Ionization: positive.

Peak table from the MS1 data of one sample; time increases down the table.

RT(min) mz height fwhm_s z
16.69 554.567 4.5e1 12 -
16.69 146.984 3.7e1 5 -
16.69 536.522 3.5e1 8 -
16.69 624.650 2.6e1 6 -
16.69 184.993 1.6e1 3 -
16.69 599.536 1.5e1 7 -
16.69 265.975 1.4e1 5 -
16.69 715.704 1.3e1 5 -
16.70 631.600 2.5e1 4 -
16.70 569.580 2.3e1 5 -
16.70 341.274 2.1e1 7 -
16.70 546.503 1.8e1 6 -
16.70 250.185 1.5e1 6 -
16.71 553.537 2.4e1 5 -
16.71 589.555 2.4e1 4 -
16.71 496.480 2.2e1 6 -
16.71 670.627 2.0e1 7 -
16.72 674.656 2.9e1 13 -
16.72 437.357 1.6e1 4 -
16.73 561.508 3.1e1 10 -
16.73 524.520 2.9e1 6 -
16.73 645.617 2.1e1 6 -
16.73 112.092 2.1e1 5 -
16.73 718.729 1.9e1 4 -
16.73 664.461 1.9e1 4 -
16.74 646.634 3.4e1 3 -
16.74 385.292 3.0e1 6 -
16.74 588.545 3.4e1 10 -
16.74 102.130 2.6e1 18 -
16.74 585.506 2.1e1 4 -
16.74 626.545 1.7e1 5 -
16.74 339.349 1.6e1 4 -
16.74 529.433 1.4e1 3 -
16.75 596.614 4.7e1 14 -
16.75 357.271 3.7e1 7 -
16.75 520.491 3.0e1 15 -
16.75 579.564 2.7e1 6 -
16.75 535.500 2.5e1 6 -
16.75 720.727 1.8e1 8 -
16.75 584.602 1.7e1 5 -
16.76 564.545 4.0e1 7 -
16.76 574.520 2.9e1 5 -
16.76 313.238 2.6e1 9 -
16.76 665.687 1.8e1 4 -
16.76 661.646 1.8e1 6 -
16.77 415.288 2.7e1 5 -
16.77 547.515 2.1e1 5 -
16.77 685.455 1.8e1 5 -
16.77 746.575 1.3e1 6 -
16.78 578.567 4.7e1 3 -
16.78 566.569 4.6e1 5 -
16.78 610.623 3.7e1 4 -
16.78 575.530 3.1e1 14 -
16.78 561.517 2.5e1 6 -
16.78 673.638 2.3e1 5 -
16.78 341.263 1.6e1 5 -
16.78 250.184 1.4e1 4 -
16.78 498.506 1.4e1 5 -
16.79 622.632 5.1e1 8 -
16.79 660.645 3.6e1 11 -
16.79 591.551 3.1e1 4 -
16.79 582.598 5.0e1 6 -
16.79 604.582 4.8e1 12 -
16.79 338.345 4.4e1 5 -
16.79 607.604 3.6e1 5 -
16.79 549.514 2.8e1 12 -
16.79 510.506 2.7e1 6 -
16.79 556.588 2.5e1 8 -
16.79 601.550 2.0e1 7 -
16.79 702.695 1.8e1 4 -
16.79 654.587 1.7e1 4 -
16.79 136.024 1.5e1 13 -
16.80 632.615 4.9e1 20 -
16.80 538.533 4.5e1 8 -
16.80 146.984 3.8e1 9 -
16.80 602.569 3.6e1 10 -
16.80 676.669 3.4e1 10 -
16.80 763.527 2.9e1 4 -
16.80 730.707 1.6e1 4 -
16.81 512.519 3.6e1 9 -
16.81 539.535 2.6e1 3 -
16.81 597.619 2.3e1 5 -
16.81 496.487 2.0e1 9 -
16.81 327.258 1.8e1 5 -
16.82 357.266 3.6e1 5 -
16.82 551.531 3.0e1 6 -
16.82 649.649 2.7e1 4 -
16.82 665.659 2.3e1 4 -
16.82 217.107 2.0e1 5 -
16.82 706.721 1.8e1 5 -
16.83 594.610 5.9e1 5 -
16.83 650.660 3.9e1 7 -
16.83 662.658 3.7e1 5 -
16.83 642.601 3.2e1 7 -
16.83 522.506 3.1e1 12 -
16.83 605.590 2.2e1 5 -
16.84 621.611 3.6e1 3 -
16.84 536.511 3.5e1 5 -
16.84 704.551 1.7e1 7 -
16.84 129.990 1.6e1 12 -
16.85 578.577 5.7e1 3 -
16.85 644.618 3.8e1 11 -
16.85 565.206 3.4e1 6 -
16.85 579.561 3.3e1 8 -
16.85 560.099 1.8e1 4 -
16.85 102.090 1.8e1 3 -
16.85 616.457 1.4e1 4 -
16.85 519.146 6.2e1 5 -
16.85 624.640 4.1e1 11 -
16.85 544.124 3.8e1 4 -
16.85 663.478 2.9e1 7 -
16.85 647.635 2.5e1 7 -
16.85 566.202 2.5e1 3 -
16.85 521.136 2.5e1 3 -
16.85 521.482 2.2e1 11 -
16.85 402.292 1.6e1 5 -
16.85 540.449 1.5e1 4 -
16.85 558.489 1.5e1 3 -
16.86 564.200 4.4e1 5 -
16.86 593.575 3.2e1 5 -
16.86 313.232 2.8e1 7 -
16.86 535.501 2.6e1 5 -
16.86 586.531 2.5e1 5 -
16.86 570.606 2.2e1 7 -
16.86 494.465 2.0e1 5 -
16.86 763.514 1.9e1 8 -
16.86 571.490 1.8e1 5 -
16.86 554.176 1.4e1 3 -
16.87 357.261 3.7e1 4 -
16.87 631.602 2.5e1 6 -
16.87 585.509 2.3e1 9 -
16.87 543.454 2.3e1 4 -
16.87 583.595 2.2e1 14 -
16.87 436.363 1.9e1 4 -
16.87 686.665 1.8e1 4 -
16.87 484.382 1.7e1 9 -
16.87 366.321 1.5e1 5 -
16.87 764.532 1.4e1 8 -
16.87 639.671 1.4e1 5 -
16.88 622.629 5.8e1 8 -
16.88 538.539 5.0e1 8 -
16.88 602.574 3.7e1 4 -
16.88 605.582 3.0e1 16 -
16.88 690.690 2.9e1 5 -
16.88 815.530 2.6e1 4 -
16.88 599.528 2.2e1 4 -
16.88 569.596 1.8e1 5 -
16.88 611.649 1.7e1 3 -
16.88 583.614 1.7e1 5 -
16.88 810.584 1.5e1 5 -
16.88 492.444 1.4e1 4 -
16.89 619.599 2.8e1 3 -
16.89 704.700 2.3e1 4 -
16.89 112.089 1.8e1 14 -
16.89 429.236 1.6e1 4 -
16.89 105.956 1.5e1 3 -
16.90 608.616 6.1e1 23 -
16.90 576.553 4.3e1 13 -
16.90 630.595 3.6e1 15 -
16.90 399.312 3.0e1 8 -
16.90 617.580 2.7e1 12 -
16.90 535.491 2.3e1 5 -
16.90 816.546 2.0e1 6 -
16.90 607.593 3.9e1 6 -
16.90 554.572 3.6e1 6 -
16.90 146.988 3.5e1 4 -
16.90 610.629 3.3e1 3 -
16.90 537.522 2.5e1 6 -
16.91 578.569 5.8e1 7 -
16.91 632.608 4.1e1 5 -
16.91 524.522 3.6e1 6 -
16.91 675.543 1.5e1 4 -
16.91 571.603 1.4e1 5 -
16.92 567.574 3.4e1 6 -
16.92 613.542 1.8e1 4 -
16.92 392.298 1.8e1 3 -
16.92 598.519 1.8e1 5 -
16.93 620.616 5.1e1 19 -
16.93 552.553 4.9e1 14 -
16.93 357.267 4.3e1 6 -
16.93 559.496 2.7e1 18 -
16.93 546.499 2.3e1 5 -
16.93 670.615 1.8e1 5 -
16.94 662.653 3.9e1 8 1
16.94 621.617 3.5e1 9 -
16.94 217.108 3.0e1 7 -
16.94 525.516 2.8e1 14 -
16.94 565.540 2.7e1 4 -
16.94 615.545 2.6e1 4 -
16.94 545.478 2.2e1 8 -
16.95 576.559 4.5e1 5 -
16.95 650.659 4.4e1 5 -
16.95 589.552 3.8e1 5 -
16.95 551.522 3.4e1 4 -
16.95 510.510 1.9e1 7 -
16.95 530.452 1.9e1 4 -
16.95 544.481 1.8e1 8 -
16.95 675.665 1.8e1 4 -
16.95 520.486 1.7e1 6 -
16.96 550.537 3.9e1 5 -
16.96 538.528 3.7e1 4 -
16.96 549.519 3.1e1 4 -
16.96 633.605 3.1e1 4 -
16.96 656.620 3.0e1 13 -
16.96 635.628 2.6e1 4 -
16.96 553.547 2.3e1 7 -
16.96 487.374 2.0e1 7 -
16.96 492.458 1.3e1 3 -
16.96 622.637 5.5e1 6 -
16.96 606.611 4.7e1 4 -
16.96 554.560 4.1e1 5 -
16.96 610.637 4.0e1 4 -
16.96 567.567 2.8e1 5 -
16.96 583.608 2.0e1 7 -
16.96 570.602 1.7e1 6 -
16.96 598.621 1.7e1 6 -
16.96 533.363 1.5e1 4 -
16.97 620.609 5.9e1 5 -
16.97 652.682 3.0e1 5 -
16.97 129.993 1.4e1 7 -
16.98 689.534 1.5e1 5 -
16.99 616.578 2.9e1 3 -
16.99 597.512 2.2e1 6 -
17.00 407.342 5.8e1 4 -
17.00 268.269 1.9e1 4 -
17.00 273.171 1.7e1 4 -
17.01 678.682 5.9e1 7 -
17.01 341.364 4.2e1 6 -
17.01 548.514 3.8e1 9 -
17.01 211.175 2.9e1 4 -
17.01 489.354 2.8e1 5 -
17.01 575.417 2.7e1 5 -
17.01 376.325 2.6e1 3 -
17.01 526.426 1.8e1 4 -
17.01 303.308 6.2e1 3 -
17.01 284.188 5.0e1 4 -
17.01 339.651 4.1e1 4 -
17.01 951.591 3.9e1 5 -
17.01 1274.944 3.9e1 3 1
17.01 175.154 3.1e1 5 -
17.01 963.573 2.9e1 3 -
17.01 598.632 1.8e1 4 -
17.02 968.636 5.8e1 6 -
17.02 226.186 5.0e1 4 -
17.02 339.895 3.8e1 4 -
17.02 676.503 1.3e1 5 -
17.03 1066.580 2.3e1 11 -
17.03 577.408 2.2e1 4 -
17.03 949.505 2.0e1 8 -
17.03 686.659 2.0e1 6 -
17.03 1128.486 1.5e1 9 -
17.04 401.297 4.4e1 4 -
17.04 1027.568 3.3e1 5 1
17.04 522.506 3.1e1 3 -
17.04 950.536 2.9e1 5 -
17.04 371.288 2.1e1 8 -
17.04 1024.674 2.1e1 5 -
17.04 937.561 1.9e1 4 -
17.04 927.509 1.5e1 8 -
17.05 538.536 6.1e1 28 -
17.05 607.595 3.8e1 4 -
17.05 313.232 2.3e1 5 -
17.05 909.481 2.2e1 10 -
17.05 889.540 2.0e1 5 -
17.05 1127.500 1.8e1 5 -
17.05 1067.566 1.7e1 5 -
17.06 624.646 4.7e1 6 -
17.06 630.603 4.1e1 8 -
17.06 661.646 3.5e1 7 -
17.06 644.617 3.4e1 6 -
17.06 663.660 2.8e1 3 -
17.06 916.461 2.6e1 7 -
17.06 733.559 2.4e1 7 -
17.06 530.477 1.9e1 5 -
17.06 359.242 1.6e1 5 -
17.07 646.618 4.9e1 4 -
17.07 664.677 4.3e1 9 -
17.07 391.288 4.0e1 4 -
17.07 593.582 3.6e1 9 -
17.07 526.532 3.6e1 11 -
17.07 575.523 3.1e1 6 -
17.07 633.626 3.0e1 7 -
17.07 569.588 2.2e1 10 -
17.07 911.475 1.9e1 6 -
17.07 678.475 1.6e1 6 -
17.07 928.570 6.4e1 9 -
17.07 581.586 3.8e1 21 -
17.07 848.495 3.7e1 2 -
17.07 635.637 3.2e1 5 -
17.07 637.655 3.1e1 3 -
17.07 995.541 2.1e1 5 -
17.07 689.532 2.0e1 3 -
17.07 484.381 1.9e1 3 -
17.07 261.142 1.8e1 4 -
17.07 867.459 1.7e1 5 -
17.08 620.621 6.1e1 6 -
17.08 792.606 5.0e1 7 -
17.08 588.553 4.4e1 8 -
17.08 385.297 3.1e1 20 -
17.08 535.506 2.9e1 12 -
17.08 496.476 2.9e1 5 -
17.08 102.126 2.6e1 3 -
17.08 558.499 2.3e1 6 -
17.08 910.511 2.3e1 3 -
17.08 916.481 2.2e1 6 -
17.08 597.626 2.2e1 8 -
17.08 740.687 2.1e1 5 -
17.08 393.312 1.7e1 5 -
17.09 566.570 6.0e1 17 1
17.09 646.626 5.6e1 12 -
17.09 445.325 3.6e1 9 -
17.09 563.538 3.5e1 4 -
17.09 560.524 3.4e1 8 -
17.09 600.539 3.3e1 11 -
17.09 549.520 3.1e1 8 -
17.09 672.653 2.9e1 7 -
17.09 785.574 2.7e1 8 -
17.09 952.609 2.7e1 6 -
17.09 526.436 2.6e1 6 -
17.09 521.490 2.4e1 7 -
17.09 112.091 2.3e1 6 -
17.09 1007.555 2.1e1 5 -
17.09 732.736 1.5e1 3 -
17.10 562.534 5.5e1 16 -
17.10 596.612 5.4e1 7 -
17.10 591.560 5.4e1 7 -
17.10 935.531 3.5e1 9 -
17.10 523.501 2.7e1 6 -
17.10 649.648 2.7e1 7 -
17.10 217.108 2.5e1 14 -
17.10 129.993 1.4e1 5 -
17.11 582.600 5.4e1 6 1
17.11 552.545 5.3e1 3 -
17.11 616.578 4.5e1 7 -
17.11 536.521 4.5e1 29 -
17.11 642.592 3.6e1 6 -
17.11 601.545 3.0e1 5 -
17.11 770.621 2.8e1 9 -
17.11 440.359 2.0e1 4 -
17.11 679.692 1.9e1 5 -
17.11 720.736 1.8e1 4 -
17.12 610.623 5.0e1 11 -
17.12 674.660 4.1e1 9 -
17.12 607.604 3.6e1 13 -
17.12 533.472 2.6e1 6 -
17.12 473.350 2.2e1 7 -
17.12 558.507 2.2e1 3 -
17.12 576.549 6.1e1 16 -
17.12 650.656 5.5e1 8 -
17.12 652.673 4.2e1 9 -
17.12 630.599 4.2e1 10 -
17.12 443.336 3.3e1 8 -
17.12 665.683 2.8e1 4 -
17.12 547.494 2.7e1 3 -
17.12 704.708 2.7e1 6 -
17.12 657.609 2.4e1 9 -
17.12 629.584 2.3e1 6 -
17.12 497.488 1.6e1 4 -
17.12 756.664 1.5e1 3 -
17.13 368.393 5.7e1 5 -
17.13 568.584 5.4e1 31 -
17.13 357.267 4.6e1 19 -
17.13 625.647 3.1e1 7 -
17.13 848.515 2.2e1 6 -
17.13 577.404 2.0e1 5 -
17.14 646.632 5.0e1 6 -
17.14 524.525 4.5e1 3 -
17.14 548.520 4.3e1 4 -
17.14 611.628 2.2e1 5 -
17.14 887.482 1.9e1 4 -
17.14 735.506 1.4e1 3 -
17.15 632.609 5.9e1 8 -
17.15 550.532 5.5e1 9 -
17.15 688.675 3.6e1 12 -
17.15 512.522 3.3e1 3 -
17.15 586.526 3.2e1 11 -
17.15 619.601 2.9e1 9 -
17.16 563.532 4.0e1 7 -
17.16 313.240 3.9e1 8 -
17.16 522.506 3.9e1 8 -
17.16 613.487 3.3e1 4 -
17.16 584.615 2.3e1 8 -
17.16 804.574 2.2e1 4 -
17.16 129.989 1.9e1 8 -
17.16 380.338 1.4e1 6 -
17.16 512.404 1.3e1 4 -
17.17 182.194 5.8e1 31 -
17.17 662.658 5.5e1 7 -
17.17 635.638 3.8e1 4 -
17.17 542.567 2.7e1 5 -
17.17 528.433 2.1e1 4 -
17.17 694.717 1.8e1 4 -
17.17 341.277 1.8e1 6 -
17.17 844.644 4.1e1 7 1
17.17 577.553 3.8e1 13 -
17.17 385.291 3.4e1 4 -
17.17 589.553 2.8e1 5 -
17.17 459.333 2.0e1 9 -
17.17 625.539 1.8e1 3 -
17.17 682.489 1.6e1 5 -
